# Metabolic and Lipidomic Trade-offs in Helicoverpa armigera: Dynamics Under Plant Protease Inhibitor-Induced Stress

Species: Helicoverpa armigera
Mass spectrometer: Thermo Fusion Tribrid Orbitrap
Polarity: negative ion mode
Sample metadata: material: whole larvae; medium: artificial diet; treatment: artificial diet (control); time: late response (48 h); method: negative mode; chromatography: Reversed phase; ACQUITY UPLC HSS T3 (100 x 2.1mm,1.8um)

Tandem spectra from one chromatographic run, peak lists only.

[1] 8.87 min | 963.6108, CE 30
112.985: 29 / 259.733: 30 / 277.181: 43 / 278.185: 37 / 345.149: 31 / 407.475: 34 / 419.731: 33 / 546.594: 31 / 609.408: 43 / 627.625: 35 / 699.438: 47 / 811.484: 31 / 917.604: 100

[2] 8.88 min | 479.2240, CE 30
101.972: 82 / 139.007: 92 / 253.088: 100 / 290.946: 84 / 305.146: 81

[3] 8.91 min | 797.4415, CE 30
112.985: 55 / 134.107: 12 / 233.116: 22 / 259.832: 12 / 281.249: 18 / 311.222: 100 / 342.153: 14 / 390.029: 14 / 615.461: 24

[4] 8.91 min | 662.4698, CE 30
148.811: 15 / 148.819: 33 / 148.827: 45 / 148.836: 57 / 148.844: 30 / 148.852: 33 / 148.860: 18 / 233.115: 23 / 234.118: 14 / 281.248: 49 / 282.252: 29 / 296.875: 12 / 311.222: 100 / 312.226: 91 / 594.481: 18 / 610.245: 17 / 616.462: 20 / 647.015: 13

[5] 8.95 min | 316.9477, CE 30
112.985: 100

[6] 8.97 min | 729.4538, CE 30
112.985: 71 / 124.863: 15 / 188.137: 13 / 233.116: 45 / 281.249: 44 / 311.223: 100 / 333.205: 32 / 354.082: 14 / 407.910: 17 / 407.941: 21 / 474.903: 13 / 500.890: 13 / 501.995: 17 / 590.829: 15 / 593.479: 29 / 615.460: 38 / 710.573: 13

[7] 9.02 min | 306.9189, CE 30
102.957: 100 / 112.985: 15 / 173.484: 7

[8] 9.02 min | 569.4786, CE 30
75.944: 4 / 153.989: 4 / 211.134: 6 / 255.233: 49 / 256.236: 13 / 257.239: 9 / 311.223: 16 / 312.226: 31 / 313.239: 100 / 331.248: 5 / 421.036: 4 / 448.744: 4 / 569.475: 9

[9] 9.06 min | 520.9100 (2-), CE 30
112.985: 100 / 173.486: 6 / 180.973: 34 / 248.960: 58 / 316.948: 6

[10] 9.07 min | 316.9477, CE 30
112.985: 100

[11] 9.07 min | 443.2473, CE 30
102.957: 76 / 112.985: 18 / 170.944: 8 / 238.931: 6 / 359.153: 100 / 427.216: 48

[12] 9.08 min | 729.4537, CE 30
79.965: 9 / 112.985: 46 / 177.920: 12 / 211.134: 13 / 233.116: 71 / 238.005: 9 / 281.248: 51 / 311.223: 100 / 333.204: 31 / 375.664: 9 / 406.432: 12 / 406.488: 11 / 577.111: 11 / 593.479: 31 / 615.461: 35 / 689.156: 10
